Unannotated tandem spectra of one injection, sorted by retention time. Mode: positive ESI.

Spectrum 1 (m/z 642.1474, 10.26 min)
mz_values: [123.039, 163.065, 181.076, 193.076, 197.069, 200.945, 209.075, 237.102, 255.110, 329.144, 627.386, 630.900, 638.643, 638.893, 639.140, 639.309, 639.369, 639.405, 640.409, 642.147]
intensity_values: [34, 13, 16, 18, 17, 29, 16, 14, 22, 16, 14, 17, 19, 22, 21, 14, 15, 16, 24, 1000]

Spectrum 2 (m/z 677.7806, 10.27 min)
mz_values: [200.948, 642.159, 642.408, 663.922, 664.171, 664.423, 664.673, 674.929, 675.180, 675.431, 675.681, 675.930, 676.182, 677.781]
intensity_values: [6, 7, 7, 11, 12, 8, 6, 37, 58, 45, 26, 11, 6, 1000]

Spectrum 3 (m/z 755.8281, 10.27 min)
mz_values: [722.708, 722.959, 755.828]
intensity_values: [7, 6, 1000]

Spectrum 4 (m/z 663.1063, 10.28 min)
mz_values: [123.040, 181.082, 631.148, 631.408, 642.412, 642.669, 642.916, 643.425, 659.913, 660.165, 660.420, 663.105]
intensity_values: [9, 5, 7, 6, 10, 13, 8, 5, 5, 6, 7, 1000]

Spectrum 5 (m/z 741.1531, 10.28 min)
mz_values: [677.439, 692.122, 692.457, 692.790, 721.809, 722.460, 722.709, 722.958, 723.212, 723.465, 741.152]
intensity_values: [5, 8, 13, 11, 7, 15, 27, 22, 12, 6, 1000]

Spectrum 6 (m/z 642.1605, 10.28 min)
mz_values: [123.040, 181.079, 197.074, 200.948, 209.074, 221.112, 237.106, 255.115, 329.151, 389.247, 409.264, 447.280, 467.301, 585.509, 630.897, 638.657, 639.160, 639.402, 640.419, 642.160]
intensity_values: [32, 17, 20, 14, 16, 12, 13, 14, 16, 11, 16, 18, 18, 12, 17, 19, 14, 11, 23, 1000]

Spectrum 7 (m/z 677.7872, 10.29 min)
mz_values: [200.951, 641.917, 642.169, 642.416, 663.927, 664.180, 664.429, 674.934, 675.187, 675.437, 675.690, 675.936, 676.195, 677.787]
intensity_values: [7, 7, 8, 6, 9, 10, 6, 30, 42, 41, 21, 8, 6, 1000]

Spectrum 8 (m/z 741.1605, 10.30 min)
mz_values: [692.460, 692.799, 722.465, 722.716, 722.966, 723.219, 723.471, 741.160]
intensity_values: [8, 5, 14, 20, 20, 11, 6, 1000]

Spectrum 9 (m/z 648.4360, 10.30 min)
mz_values: [123.040, 137.057, 181.082, 197.075, 255.120, 329.160, 628.753, 629.088, 629.425, 629.757, 630.908, 631.159, 631.413, 631.662, 631.910, 645.535, 646.756, 648.436]
intensity_values: [10, 5, 9, 10, 6, 7, 35, 39, 15, 6, 39, 54, 39, 27, 11, 8, 7, 1000]

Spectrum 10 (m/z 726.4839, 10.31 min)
mz_values: [677.451, 677.787, 678.122, 678.454, 689.441, 689.948, 706.803, 707.143, 707.475, 711.459, 711.709, 711.962, 712.212, 712.456, 722.717, 722.967, 723.218, 723.468, 723.718, 723.965, 726.485]
intensity_values: [11, 20, 19, 7, 7, 6, 10, 9, 6, 26, 34, 30, 15, 7, 31, 61, 41, 32, 9, 6, 1000]

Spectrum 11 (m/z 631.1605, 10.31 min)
mz_values: [628.754, 629.089, 629.423, 629.540, 631.160]
intensity_values: [966, 1000, 617, 52, 581]

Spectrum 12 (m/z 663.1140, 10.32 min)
mz_values: [631.415, 642.672, 663.114]
intensity_values: [6, 5, 1000]

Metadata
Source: Mus musculus
Instrument: maXis
Preparation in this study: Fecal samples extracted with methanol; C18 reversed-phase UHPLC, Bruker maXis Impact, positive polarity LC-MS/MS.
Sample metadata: method: C18 RP-UHPLC, positive mode, maXis Impact; material: feces; extract: methanol
Data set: SEED Mouse Fecal
